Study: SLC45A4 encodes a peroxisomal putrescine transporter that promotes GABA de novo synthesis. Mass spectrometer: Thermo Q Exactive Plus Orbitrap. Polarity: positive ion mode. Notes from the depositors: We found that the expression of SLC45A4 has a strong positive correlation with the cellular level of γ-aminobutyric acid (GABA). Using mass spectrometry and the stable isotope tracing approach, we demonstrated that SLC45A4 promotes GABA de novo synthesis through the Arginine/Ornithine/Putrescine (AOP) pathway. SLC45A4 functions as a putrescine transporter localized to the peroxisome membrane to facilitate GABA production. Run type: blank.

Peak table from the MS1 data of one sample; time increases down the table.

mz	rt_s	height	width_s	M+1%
168.138	300	2.4e4	2	-
420.318	300	2.1e4	3	-
177.148	300	2.0e4	8	-
300.965	300	2.4e4	8	-
152.128	300	2.2e4	3	-
447.346	300	2.1e4	9	-
164.115	301	2.6e4	14	-
318.191	301	2.6e4	10	-
119.126	301	2.4e4	14	-
215.157	301	2.7e4	52	-
312.252	301	2.2e4	6	-
403.232	301	2.2e4	13	-
187.192	301	2.1e4	5	-
248.185	301	2.1e4	4	-
423.944	301	2.1e4	3	-
107.071	302	2.9e4	51	-
256.263	302	2.5e4	19	-
388.253	302	2.1e4	3	-
298.986	303	2.2e4	7	-
225.997	303	2.2e4	5	-
224.128	303	2.2e4	5	-
202.013	303	3.9e4	184	-
166.122	303	2.2e4	3	-
204.102	304	2.5e4	19	-
135.080	304	2.6e4	16	-
153.091	304	2.5e4	4	-
294.206	305	2.8e4	27	-
284.294	305	2.3e4	3	-
174.112	305	2.1e4	2	-
202.143	306	3.0e4	93	-
214.180	306	2.9e4	99	-
141.091	306	2.1e4	3	-
257.099	306	3.0e4	27	-
331.001	306	3.0e4	66	-
227.175	306	2.4e4	3	-
423.944	306	2.1e4	3	-
283.008	306	2.0e4	6	-
363.227	307	3.0e4	193	-
250.178	307	2.7e4	15	-
129.018	307	2.4e4	9	-
150.063	307	2.1e4	12	-
408.285	307	3.3e4	65	-
101.108	307	2.3e4	19	-
197.157	307	2.0e4	5	-
374.062	308	2.7e4	23	-
282.191	308	2.7e4	24	-
230.175	308	2.5e4	23	-
148.097	308	2.3e4	4	-
221.138	308	2.2e4	9	-
316.125	308	2.8e4	53	-
372.065	308	2.8e4	17	-
256.190	308	2.4e4	11	-
248.169	308	2.2e4	9	-
97.065	308	2.1e4	5	-
95.061	308	2.4e4	12	-
302.973	308	2.4e4	5	-
372.319	308	2.4e4	20	-
306.299	308	2.4e4	9	-
382.256	308	2.2e4	7	-
112.087	308	2.1e4	4	-
183.078	309	2.6e4	20	-
246.170	309	3.2e4	78	-
316.320	309	2.9e4	18	-
222.149	309	2.4e4	14	-
218.138	310	3.0e4	34	-
112.076	310	2.6e4	47	-
289.292	310	3.1e4	39	-
208.075	310	2.5e4	5	-
183.112	310	2.3e4	4	-
268.980	311	2.7e4	15	-
279.093	311	2.0e4	6	-
128.082	311	2.3e4	5	-
159.016	311	2.2e4	4	-
384.325	311	2.6e4	25	-
284.294	311	2.2e4	3	-
239.089	312	2.6e4	25	-
159.970	312	2.5e4	2	-
126.091	312	2.1e4	5	-
560.191	312	2.8e4	18	-
181.169	312	2.7e4	21	-
423.944	312	2.1e4	2	-
244.263	313	3.8e4	73	-
249.169	313	3.4e4	37	-
437.345	313	3.4e4	72	-
322.258	313	3.2e4	93	-
119.090	313	2.4e4	7	-
238.180	313	3.7e4	33	-
282.894	313	3.1e4	28	-
227.183	313	3.0e4	38	-
177.148	313	2.5e4	20	-
97.065	313	2.5e4	6	-
253.179	313	2.3e4	9	-
363.171	313	2.0e4	5	-
280.175	313	3.6e4	58	-
102.034	313	2.6e4	13	-
125.107	313	2.5e4	19	-
166.107	313	2.5e4	18	-
350.326	313	2.3e4	16	-
290.268	313	2.2e4	7	-
324.237	314	3.0e4	27	-
109.101	314	2.5e4	22	-
95.086	314	2.5e4	26	-
264.180	314	2.4e4	32	-
216.159	314	2.4e4	16	-
161.096	314	2.2e4	16	-
186.148	314	3.1e4	75	-
464.373	314	2.8e4	28	-
285.188	315	3.7e4	60	-
155.106	315	3.5e4	151	-
304.284	315	3.3e4	19	-
249.206	315	3.1e4	76	-
308.206	315	2.8e4	31	-
198.148	315	2.7e4	32	-
169.122	315	2.5e4	11	-
95.061	315	2.1e4	3	-
149.013	315	4.4e4	20	-
237.169	315	3.5e4	36	-
309.282	315	3.5e4	113	-
227.211	315	3.3e4	26	-
247.154	315	3.0e4	37	-
228.159	315	3.0e4	67	-
194.154	315	2.9e4	50	-
200.164	315	2.9e4	32	-
210.133	315	2.8e4	21	-
140.107	315	2.8e4	185	-
247.884	315	2.5e4	8	-
129.018	315	2.4e4	5	-
318.191	315	2.4e4	7	-
192.102	315	2.2e4	5	-
278.211	315	2.2e4	7	-
141.091	315	2.2e4	6	-
302.268	315	2.1e4	4	-
266.196	315	3.5e4	198	-
239.205	315	3.2e4	9	-
180.102	315	3.1e4	26	-
183.101	315	2.7e4	59	-
227.164	315	2.5e4	7	-
169.097	315	2.3e4	5	-
300.216	315	2.3e4	4	-
175.133	315	2.2e4	2	-
155.118	316	3.4e4	105	-
324.216	316	3.2e4	146	-
172.169	316	3.2e4	130	-
192.944	316	2.8e4	10	-
210.149	316	2.7e4	26	-
167.118	316	2.6e4	33	-
182.081	316	2.4e4	5	-
184.133	316	3.5e4	137	-
201.204	316	3.0e4	11	-
286.201	316	2.9e4	36	-
248.185	316	2.7e4	13	-
330.263	316	2.7e4	11	-
312.362	316	2.6e4	17	-
355.258	316	2.5e4	7	-
343.295	316	2.5e4	4	-
220.177	316	2.5e4	6	-
221.138	316	2.3e4	7	-
128.071	317	3.1e4	22	-
198.112	317	2.9e4	21	-
168.138	317	2.8e4	23	-
224.149	317	2.7e4	4	-
211.173	317	2.6e4	8	-
448.290	317	3.7e4	25	-
196.118	317	3.6e4	229	-
186.185	317	3.3e4	67	-
185.117	317	3.1e4	32	-
148.097	317	2.4e4	8	-
290.195	317	2.3e4	5	-
165.102	317	2.3e4	10	-
166.122	317	2.3e4	9	-
224.164	317	2.1e4	6	-
179.128	317	4.2e4	26	-
237.196	317	3.8e4	22	-
289.248	317	3.5e4	26	-
144.102	317	3.3e4	67	-
240.144	317	3.3e4	191	-
323.189	317	3.2e4	70	-
173.128	317	2.8e4	22	-
178.986	317	2.7e4	4	-
179.118	317	2.5e4	16	-
195.113	317	2.4e4	3	-
225.109	317	2.4e4	4	-
208.934	317	2.4e4	3	-
209.138	317	2.3e4	9	-
210.112	317	2.2e4	5	-
184.096	318	3.4e4	32	-
182.138	318	3.3e4	24	-
158.117	318	3.2e4	92	-
207.017	318	3.0e4	7	-
227.175	318	2.9e4	13	-
123.085	318	2.6e4	9	-
158.190	318	2.5e4	6	-
230.139	318	2.4e4	7	-
128.082	318	2.3e4	5	-
154.086	318	2.2e4	6	-
252.144	318	3.3e4	144	-
214.983	318	3.3e4	7	-
194.997	318	3.2e4	6	-
98.060	318	3.1e4	184	-
306.952	318	2.1e4	2	-
152.070	318	2.1e4	5	-
144.175	319	4.1e4	8	-
183.112	319	2.4e4	7	-
476.306	319	2.2e4	6	-
151.123	320	2.4e4	17	-
344.983	320	3.2e4	21	-
342.238	320	3.1e4	10	-
174.185	320	2.8e4	5	-
320.896	320	2.5e4	10	-
302.973	321	3.4e4	15	-
520.332	321	2.2e4	2	-
179.035	321	3.5e4	4	-
176.139	321	3.4e4	8	-
162.008	321	3.2e4	9	-
198.055	322	2.6e4	14	-
253.175	322	2.5e4	5	-
137.025	322	2.4e4	3	-
373.175	322	4.4e4	14	-
388.253	322	4.0e4	13	-
432.280	322	3.1e4	12	-
402.210	322	2.9e4	15	-
266.006	322	2.6e4	8	-
282.154	322	2.4e4	10	-
449.336	324	4.2e4	16	-
238.937	324	2.6e4	26	-
247.154	324	2.1e4	3	-
422.289	324	2.1e4	8	-
230.175	325	2.3e4	5	-
91.055	325	2.2e4	3	-
184.056	326	2.7e4	21	-
358.200	326	2.2e4	4	-
324.237	327	2.2e4	3	-
117.066	327	2.5e4	10	-
216.028	327	2.3e4	8	-
132.121	327	2.1e4	3	-
264.180	327	2.1e4	9	-
309.282	328	2.6e4	5	-
218.138	328	2.6e4	3	-
128.071	328	2.4e4	6	-
128.082	328	2.3e4	8	-
181.133	328	2.3e4	8	-
198.148	328	2.3e4	4	-
80.989	328	2.2e4	2	-
187.107	328	2.0e4	3	-
161.096	329	2.1e4	4	-
341.941	329	4.5e4	31	-
278.955	329	3.2e4	25	-
423.944	329	3.1e4	11	-
365.135	329	2.6e4	22	-
180.102	329	2.2e4	2	-
162.005	330	2.3e4	5	-
152.128	330	2.6e4	24	-
132.089	330	3.0e4	218	-
324.201	330	2.5e4	2	-
186.148	330	2.1e4	4	-
103.087	331	3.5e4	48	-
197.008	331	3.0e4	32	-
263.984	331	2.7e4	16	-
117.087	332	2.6e4	10	-
222.148	332	2.5e4	4	-
224.128	332	3.2e4	56	-
378.959	333	3.1e4	17	-
126.103	333	2.4e4	5	-
229.235	333	2.4e4	4	-
422.289	333	2.7e4	5	-
135.080	333	2.6e4	20	-
238.179	333	2.3e4	2	-
223.041	333	2.3e4	4	-
300.965	333	2.3e4	3	-
185.117	333	2.3e4	9	-
105.043	333	2.5e4	4	-
208.024	334	3.6e4	51	-
254.159	334	2.1e4	6	-
91.055	334	2.1e4	7	-
396.932	334	2.4e4	4	-
107.070	334	2.1e4	5	-
341.991	335	3.8e4	42	-
182.138	335	2.6e4	4	-
162.969	335	2.2e4	4	-
441.004	335	2.6e4	3	-
229.198	335	2.6e4	4	-
76.076	335	2.8e4	11	-
196.004	335	2.7e4	5	-
306.263	335	2.6e4	5	-
174.112	335	2.4e4	19	-
499.930	335	2.4e4	3	-
239.977	336	2.9e4	24	-
131.082	336	2.7e4	29	-
198.148	336	2.3e4	5	-
438.967	336	2.1e4	4	-
307.062	336	4.4e4	39	-
165.001	336	3.4e4	40	-
157.170	336	2.6e4	11	-
147.121	336	2.3e4	9	-
164.115	336	2.6e4	22	-
228.971	336	2.6e4	10	-
280.979	337	4.5e4	58	-
117.066	337	2.9e4	10	-
128.071	337	2.7e4	8	-
422.289	337	2.5e4	8	-
120.102	337	3.4e4	45	-
114.103	337	2.7e4	4	-
243.083	337	2.1e4	2	-
197.157	338	2.6e4	2	-
325.036	338	4.2e4	67	-
229.198	338	2.7e4	5	-
240.144	338	2.5e4	1	-
300.965	338	2.3e4	4	-
459.938	338	2.2e4	5	-
105.043	338	3.1e4	3	-
133.076	338	2.7e4	40	-
378.959	338	2.1e4	2	-
125.107	339	3.1e4	22	-
101.108	339	2.7e4	8	-
143.035	339	2.5e4	13	-
398.989	339	2.2e4	3	-
198.055	339	2.1e4	3	-
167.964	339	4.1e4	97	-
396.932	339	2.1e4	3	-
88.051	339	3.0e4	42	-
242.046	339	2.6e4	8	-
342.001	339	2.4e4	3	-
263.984	340	2.5e4	4	-
283.015	340	2.6e4	6	-
367.238	340	2.4e4	7	-
452.321	340	2.2e4	5	-
173.128	340	3.4e4	33	-
438.967	340	2.6e4	3	-
132.121	340	2.3e4	7	-
128.082	340	2.2e4	10	-
178.134	341	2.8e4	28	-
172.112	341	2.7e4	47	-
265.051	341	2.6e4	18	-
175.985	341	2.5e4	9	-
91.054	341	2.1e4	2	-
107.967	341	2.9e4	2	-
137.071	341	2.9e4	6	-
251.046	342	2.1e4	8	-
344.013	342	2.1e4	2	-
306.263	342	2.7e4	3	-
107.070	342	2.6e4	7	-
112.076	342	2.6e4	10	-
155.118	342	2.5e4	6	-
273.253	342	2.5e4	5	-
240.143	342	2.3e4	6	-
240.975	343	2.7e4	20	-
98.060	343	2.4e4	8	-
147.121	343	2.1e4	2	-
342.960	343	2.9e4	2	-
204.053	343	2.7e4	16	-
151.123	343	2.5e4	11	-
128.953	343	2.2e4	4	-
202.143	343	2.8e4	12	-
182.138	343	2.6e4	2	-
335.181	343	2.1e4	3	-
266.196	344	2.6e4	3	-
142.976	344	2.5e4	5	-
356.965	344	2.4e4	4	-
252.143	344	2.4e4	8	-
155.106	344	2.4e4	4	-
237.195	344	2.3e4	4	-
241.016	345	3.1e4	9	-
215.157	345	2.8e4	13	-
228.159	345	2.5e4	10	-
317.980	345	2.4e4	4	-
198.148	345	2.1e4	3	-
300.023	345	4.2e4	62	-
299.987	345	2.4e4	2	-
380.997	345	2.3e4	9	-
76.076	346	2.9e4	3	-
128.071	346	3.2e4	52	-
140.986	346	2.4e4	5	-
142.086	346	2.1e4	2	-
184.133	346	3.0e4	11	-
185.049	346	2.7e4	4	-
263.984	346	2.4e4	3	-
393.351	346	2.4e4	4	-
424.024	346	2.4e4	11	-
202.000	347	4.6e4	78	-
152.070	347	3.0e4	51	-
316.226	347	2.9e4	78	-
178.134	347	2.6e4	6	-
172.943	347	2.1e4	4	-
243.045	347	2.6e4	3	-
329.243	347	2.6e4	16	-
280.175	347	2.5e4	10	-
164.128	348	4.5e4	7	-
169.126	348	2.3e4	4	-
283.026	348	4.0e4	99	-
84.064	348	2.8e4	21	-
229.198	348	2.6e4	4	-
240.975	348	2.2e4	3	-
181.169	348	2.1e4	5	-
357.987	349	3.2e4	58	-
332.990	349	3.2e4	45	-
95.061	349	3.0e4	43	-
172.169	349	2.6e4	10	-
438.967	349	2.6e4	10	-
105.043	349	2.5e4	7	-
296.206	349	2.5e4	4	-
